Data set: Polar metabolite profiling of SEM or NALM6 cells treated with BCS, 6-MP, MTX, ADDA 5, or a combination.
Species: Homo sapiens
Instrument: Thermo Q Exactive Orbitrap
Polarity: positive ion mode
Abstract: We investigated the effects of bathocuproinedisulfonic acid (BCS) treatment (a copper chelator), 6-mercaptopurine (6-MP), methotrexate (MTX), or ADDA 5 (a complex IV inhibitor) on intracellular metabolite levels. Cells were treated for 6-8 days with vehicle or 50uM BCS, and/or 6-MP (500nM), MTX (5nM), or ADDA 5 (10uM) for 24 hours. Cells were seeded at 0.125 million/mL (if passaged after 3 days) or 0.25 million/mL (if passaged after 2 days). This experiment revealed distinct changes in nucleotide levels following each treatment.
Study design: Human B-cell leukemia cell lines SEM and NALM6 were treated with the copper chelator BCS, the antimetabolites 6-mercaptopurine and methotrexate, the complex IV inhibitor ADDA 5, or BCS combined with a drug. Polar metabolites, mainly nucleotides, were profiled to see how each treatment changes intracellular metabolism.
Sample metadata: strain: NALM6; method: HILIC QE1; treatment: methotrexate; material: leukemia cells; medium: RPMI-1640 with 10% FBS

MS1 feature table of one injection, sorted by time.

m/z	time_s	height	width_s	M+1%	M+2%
210.196	75	1.8e5	67	-	-
158.117	75	1.4e5	34	-	-
343.147	75	1.4e5	20	-	-
98.074	75	1.0e5	11	-	-
89.071	75	8.8e4	37	-	-
124.065	75	8.7e4	7	-	-
141.089	75	8.1e4	11	-	-
165.029	75	7.7e4	36	-	-
425.286	75	7.0e4	20	-	-
139.086	75	7.0e4	18	-	-
329.004	75	6.9e4	45	-	-
395.151	75	6.5e4	15	-	-
458.274	75	5.7e4	15	-	-
112.050	77	9.2e5	16	-	-
161.082	77	2.2e5	30	-	-
133.079	77	8.6e4	42	-	-
142.086	77	7.9e4	68	-	-
144.138	77	7.1e4	48	-	-
220.119	77	6.5e4	34	-	-
95.024	77	5.6e4	39	-	-
107.060	78	1.9e5	16	-	-
564.222	80	7.8e4	23	-	-
245.194	80	7.4e4	8	-	-
193.143	80	7.3e4	39	-	-
461.358	82	2.8e5	23	-	-
239.148	82	1.7e5	37	-	-
521.196	82	1.6e5	18	-	-
112.075	82	1.5e5	44	-	-
250.177	82	1.2e5	26	-	-
186.148	82	7.1e4	59	-	-
738.547	82	6.8e4	24	-	-
457.289	82	6.6e4	20	-	-
358.183	82	6.3e4	34	-	-
353.324	82	6.2e4	11	-	-
399.394	82	6.1e4	8	-	-
123.091	82	5.7e4	24	-	-
273.253	83	1.3e5	13	-	-
124.104	83	1.2e5	24	-	-
165.073	83	1.2e5	29	-	-
142.049	83	1.0e5	15	-	-
551.170	83	9.4e4	18	-	-
549.231	83	9.3e4	15	-	-
245.072	83	9.2e4	38	-	-
595.243	83	8.9e4	31	-	-
104.070	83	8.7e4	37	-	-
88.112	83	8.3e4	37	-	-
248.091	83	7.9e4	41	-	-
372.237	83	7.8e4	28	-	-
176.139	83	7.8e4	26	-	-
170.096	83	7.4e4	36	-	-
363.160	83	7.0e4	7	-	-
200.128	83	6.8e4	34	-	-
238.122	83	6.6e4	10	-	-
145.097	83	5.5e4	15	-	-
183.149	83	5.5e4	43	-	-
124.731	83	5.5e4	24	-	-
326.105	83	5.4e4	28	-	-
147.091	85	1.6e5	45	-	-
266.172	85	6.6e4	39	-	-
117.070	85	5.8e4	21	-	-
168.065	85	5.0e4	26	-	-
169.097	85	4.9e4	11	-	-
234.076	87	1.4e5	49	-	-
298.126	87	1.2e5	24	-	-
168.068	87	1.0e5	21	-	-
209.153	87	8.7e4	41	-	-
445.977	87	8.5e4	28	-	-
188.128	87	7.7e4	37	-	-
710.516	87	7.3e4	8	-	-
351.160	87	6.7e4	28	-	-
243.056	87	5.5e4	21	-	-
230.247	87	5.0e4	11	-	-
75.055	88	8.2e5	78	-	-
144.927	88	3.3e5	61	-	-
244.154	88	7.2e4	37	-	-
459.414	88	4.7e4	15	-	-
128.953	90	3.8e5	34	-	-
101.034	90	1.0e5	56	-	-
144.102	90	7.7e4	24	-	-
85.039	91	9.1e5	34	-	-
89.034	91	6.3e4	16	-	-
214.089	91	5.9e4	66	-	-
234.917	91	5.9e4	26	-	-
72.068	93	5.9e5	8	-	-
124.125	93	2.1e5	24	-	-
259.088	93	1.4e5	49	-	-
312.125	93	1.2e5	64	-	-
200.164	93	1.1e5	68	-	-
329.112	93	1.1e5	60	-	-
170.092	93	8.2e4	29	-	-
254.084	93	7.3e4	23	-	-
436.341	93	7.1e4	18	-	-
124.118	93	6.9e4	15	-	-
180.174	93	5.8e4	20	-	-
155.118	93	5.3e4	18	-	-
215.138	93	5.0e4	29	-	-
283.174	93	4.5e4	10	-	-
145.133	93	4.5e4	18	-	-
250.891	93	4.0e4	11	-	-
518.256	95	5.0e5	11	38	-
396.198	95	4.4e5	29	-	-
438.220	95	4.2e5	28	30	-
195.122	95	3.7e5	29	-	-
435.219	95	3.7e5	37	42	-
178.122	95	2.6e5	69	-	-
338.156	95	2.6e5	65	33	-
448.362	95	2.3e5	29	-	-
234.148	95	2.3e5	44	-	-
386.162	95	2.2e5	31	-	-
159.157	95	1.8e5	64	-	-
410.373	95	1.7e5	23	-	-
428.384	95	1.7e5	34	-	-
150.127	95	1.5e5	37	-	-
244.088	95	1.3e5	36	-	-
198.148	95	1.3e5	37	-	-
368.167	95	1.2e5	32	-	-
462.361	95	9.6e4	16	-	-
525.279	95	9.4e4	20	-	-
416.263	95	9.1e4	11	-	-
485.219	95	8.2e4	18	-	-
164.143	95	8.2e4	36	-	-
252.105	95	8.1e4	31	-	-
160.901	95	8.0e4	28	-	-
385.203	95	7.5e4	13	-	-
425.286	95	7.3e4	15	-	-
222.094	95	5.5e4	18	-	-
432.387	95	4.6e4	31	-	-
444.379	96	3.2e5	42	-	-
278.120	96	1.6e5	31	-	-
301.088	96	1.4e5	45	-	-
156.138	96	1.3e5	53	-	-
286.248	96	1.1e5	36	-	-
260.185	96	1.1e5	23	-	-
305.141	96	1.0e5	16	-	-
213.098	96	7.4e4	26	-	-
204.065	96	5.8e4	18	-	-
451.258	96	5.6e4	8	-	-
104.107	98	2.1e5	16	-	-
160.096	98	8.3e4	41	-	-
270.115	98	7.9e4	31	-	-
237.169	98	7.2e4	41	-	-
179.045	98	6.9e4	13	-	-
133.060	98	5.6e4	78	-	-
245.194	98	5.6e4	10	-	-
113.034	98	5.5e4	11	-	-
160.133	98	4.4e4	15	-	-
156.029	100	8.4e4	42	-	-
411.376	100	5.8e4	7	-	-
102.066	103	9.4e4	33	-	-
142.097	103	6.1e4	23	-	-
139.086	103	5.9e4	10	-	-
370.167	104	2.2e5	42	-	-
431.383	104	1.8e5	42	-	-
445.382	104	1.4e5	10	-	-
503.229	104	1.3e5	16	-	-
314.341	104	1.2e5	21	-	-
328.175	104	1.0e5	29	-	-
128.107	104	9.2e4	64	-	-
360.362	104	8.2e4	21	-	-
123.100	104	7.9e4	28	-	-
506.256	106	4.3e5	44	-	-
328.109	106	3.8e5	64	-	-
124.077	106	2.8e5	16	-	-
362.156	106	2.5e5	58	-	-
412.389	106	1.7e5	37	-	-
338.341	106	1.0e5	29	-	-
535.175	106	1.0e5	39	-	-
551.170	106	8.6e4	6	-	-
682.484	106	6.8e4	11	-	-
270.102	108	9.4e5	47	7	-
339.288	108	7.5e5	11	19	-
885.545	108	3.2e5	11	82	-
163.097	108	2.8e5	26	-	-
350.156	108	2.6e5	34	-	-
419.112	108	2.6e5	13	26	-
267.083	108	2.5e5	41	-	-
107.060	108	2.3e5	16	-	-
816.570	108	2.2e5	11	-	-
810.526	108	2.0e5	10	-	-
286.097	108	1.6e5	39	-	-
538.194	108	1.6e5	32	-	-
396.162	108	8.8e4	36	-	-
136.112	109	1.9e5	45	-	-
110.071	109	1.1e5	10	-	-
577.518	111	5.9e5	11	41	-
283.078	111	2.8e5	31	-	-
271.095	111	1.9e5	39	-	-
128.070	111	1.8e5	21	-	-
282.115	111	1.8e5	10	-	-
299.073	111	1.3e5	26	-	-
812.543	113	9.4e5	11	44	-
740.521	113	9.1e5	14	48	-
695.356	113	9.0e5	6	37	-
748.524	113	8.5e5	16	63	-
880.587	113	8.2e5	10	49	-
838.628	113	8.2e5	14	49	-
663.452	113	8.1e5	13	56	-
887.562	113	7.9e5	11	58	-
882.602	113	7.0e5	6	45	-
796.581	113	6.8e5	21	64	-
87.398	113	6.6e5	21	-	-
798.630	113	6.5e5	21	-	-
840.571	113	6.4e5	14	-	-
820.618	113	6.1e5	13	64	-
742.535	113	5.8e5	13	-	-
775.601	113	5.8e5	31	-	-
680.478	113	5.7e5	23	52	-
804.551	113	5.4e5	13	-	-
943.418	113	5.1e5	10	-	-
682.361	113	5.1e5	6	-	-
885.365	113	5.0e5	8	69	-
603.533	113	4.9e5	10	46	-
822.633	113	4.6e5	22	54	-
672.270	113	4.6e5	10	-	-
909.543	113	4.2e5	11	-	-
760.511	113	4.2e5	6	-	-
878.567	113	4.2e5	14	-	-
918.369	113	4.2e5	5	-	-
776.551	113	4.1e5	13	-	-
468.974	113	4.1e5	16	-	-
90.066	113	4.0e5	24	-	-
716.521	113	4.0e5	16	35	-
629.548	113	3.9e5	13	-	-
637.304	113	3.8e5	10	-	-
876.556	113	3.4e5	11	60	-
852.555	113	3.3e5	10	-	-
605.549	113	3.2e5	13	-	-
819.605	113	3.1e5	11	-	-
625.517	113	3.1e5	11	-	-
89.840	113	3.0e5	11	-	-
732.339	113	2.9e5	8	-	-
87.509	113	2.8e5	14	-	-
778.571	113	2.7e5	6	-	-
743.576	113	2.6e5	8	-	-
336.325	113	2.6e5	32	-	-
666.432	113	2.5e5	11	-	-
786.525	113	2.4e5	10	-	-
214.180	113	2.2e5	42	-	-
452.246	113	1.9e5	15	-	-
87.174	113	1.8e5	6	-	-
522.251	113	1.7e5	15	-	-
239.138	113	1.7e5	18	-	-
599.502	113	1.7e5	10	-	-
132.102	113	1.5e5	64	-	-
784.509	113	1.3e5	8	-	-
842.584	113	1.3e5	10	-	-
794.566	114	5.5e5	22	-	-
124.051	114	2.6e5	16	-	-
124.068	114	8.3e4	16	-	-
462.965	116	8.9e5	10	-	-
466.174	116	8.0e5	13	-	-
342.190	116	3.9e5	8	-	-
501.113	116	3.0e5	10	-	-
408.007	116	2.4e5	10	-	-
126.093	117	4.3e5	31	-	-
502.039	117	3.8e5	14	-	-
124.096	117	2.7e5	27	-	-
135.080	117	1.8e5	69	-	-
84.620	119	8.7e5	18	-	-
720.550	119	8.3e5	13	35	-
774.634	119	8.0e5	19	56	-
650.437	119	7.7e5	11	-	-
813.680	119	7.5e5	24	54	-
704.522	119	7.3e5	14	49	-
753.560	119	7.2e5	26	67	-
84.285	119	7.1e5	19	-	-
255.122	119	6.7e5	8	-	-
538.518	119	6.6e5	24	-	-
420.331	119	6.6e5	65	-	-
754.535	119	6.5e5	24	-	-
269.210	119	6.5e5	10	-	-
209.117	119	6.2e5	8	-	-
81.393	119	6.1e5	18	-	-
818.601	119	6.1e5	19	-	-
453.368	119	6.0e5	10	-	-
84.619	119	5.8e5	21	-	-
299.161	119	5.6e5	6	-	-
380.190	119	5.4e5	10	-	-
237.111	119	5.4e5	10	-	-
798.598	119	5.2e5	13	-	-
860.611	119	5.2e5	22	-	-
295.190	119	5.2e5	10	-	-
811.665	119	5.2e5	19	-	-
692.557	119	5.1e5	24	67	-
742.572	119	5.0e5	22	-	-
689.557	119	4.8e5	19	-	-
675.542	119	4.7e5	19	-	-
800.613	119	4.7e5	18	-	-
84.283	119	4.5e5	21	-	-
87.511	119	4.5e5	22	-	-
89.842	119	4.5e5	19	-	-
86.951	119	4.4e5	19	-	-
81.506	119	4.4e5	19	-	-
450.306	119	4.3e5	6	-	-
78.174	119	4.3e5	19	-	-
690.540	119	4.3e5	8	-	-
312.325	119	4.2e5	14	-	-
793.554	119	3.6e5	22	-	-
795.569	119	3.6e5	11	-	-
676.453	119	3.5e5	13	-	-
473.082	119	3.5e5	10	-	-
862.626	119	3.4e5	22	-	-
293.174	119	3.3e5	11	-	-
780.587	119	3.3e5	18	-	-
700.570	119	3.3e5	11	-	-
81.504	119	3.2e5	11	-	-
86.950	119	3.2e5	13	-	-
306.125	119	3.2e5	6	-	-
678.469	119	3.1e5	13	-	-
221.117	119	3.1e5	11	-	-
87.623	119	3.0e5	11	-	-
425.009	119	2.9e5	6	-	-
680.521	119	2.8e5	11	-	-
731.604	119	2.8e5	21	-	-
822.597	119	2.7e5	11	-	-
251.200	119	2.7e5	10	-	-
378.968	119	2.6e5	8	-	-
78.173	119	2.6e5	11	-	-
536.502	119	2.6e5	10	-	-
439.352	119	2.5e5	8	-	-
799.636	119	2.3e5	11	-	-
344.206	119	2.2e5	6	-	-
327.007	121	8.3e5	10	-	-
329.004	121	7.5e5	13	-	-
352.320	121	5.4e5	32	-	-
818.636	121	4.3e5	26	-	-
354.336	121	2.9e5	14	-	-
409.280	121	2.9e5	10	-	-
338.341	121	2.9e5	13	-	-
322.294	121	2.1e5	10	-	-
241.179	121	2.0e5	10	-	-
277.179	121	1.5e5	10	-	-
502.292	122	7.0e5	13	-	-
277.200	122	5.7e5	10	-	-
532.083	122	5.6e5	10	-	-
550.349	122	5.4e5	11	-	-
254.211	122	4.7e5	10	-	-
368.263	122	3.8e5	8	-	-
343.187	122	3.0e5	8	-	-
267.195	122	3.0e5	13	-	-
378.986	122	2.9e5	6	-	-
277.237	122	2.9e5	8	-	-
308.279	122	2.8e5	6	-	-
429.086	122	2.2e5	13	-	-
464.282	122	2.1e5	10	-	-
393.158	124	9.2e5	16	-	-
293.195	124	7.8e5	10	-	-
118.065	124	7.5e5	18	-	-
370.046	124	7.1e5	11	-	-
485.357	124	5.5e5	13	-	-
114.037	124	5.5e5	6	-	-
572.333	124	4.8e5	14	-	-
387.192	124	4.8e5	11	-	-
85.076	124	4.6e5	21	-	-
294.227	124	4.5e5	10	-	-
272.221	124	4.3e5	10	-	-
384.295	124	3.9e5	10	-	-
310.221	124	3.3e5	10	-	-
373.061	124	3.2e5	10	-	-
227.164	124	3.1e5	13	-	-
482.323	124	3.1e5	13	-	-
524.333	124	2.4e5	11	-	-
223.169	124	2.3e5	11	-	-
309.126	125	9.3e5	10	-	-
250.062	125	8.7e5	10	-	-
209.153	125	8.1e5	13	-	-
330.053	125	6.9e5	13	-	-
356.013	125	5.7e5	10	-	-
195.138	125	5.0e5	14	-	-
279.179	125	4.9e5	8	-	-
208.169	125	4.8e5	11	-	-
163.148	125	4.8e5	10	-	-
235.153	125	4.2e5	8	-	-
546.354	125	4.2e5	13	-	-
181.158	125	4.1e5	11	-	-
101.059	125	3.9e5	10	-	-
211.169	125	3.8e5	21	-	-
362.758	125	3.1e5	10	-	-
332.069	125	3.0e5	8	-	-
258.206	125	3.0e5	8	-	-
121.101	125	2.8e5	10	-	-
755.538	125	2.6e5	22	-	-
237.184	125	2.5e5	13	-	-
401.340	125	2.4e5	11	-	-
124.112	125	2.2e5	19	-	-
286.200	125	2.1e5	8	-	-
374.362	125	2.1e5	10	-	-
238.089	125	2.1e5	68	-	-
296.206	125	2.0e5	6	-	-
175.148	125	1.9e5	13	-	-
378.075	127	6.2e5	14	-	-
269.138	127	5.6e5	10	-	-
318.053	127	4.9e5	10	-	-
276.195	127	3.2e5	18	-	-
181.122	127	2.9e5	11	-	-
431.101	129	9.2e5	11	-	-
214.180	129	7.7e5	11	-	-
494.323	129	7.0e5	10	-	-
82.052	129	6.2e5	18	-	-
207.159	129	5.5e5	6	-	-
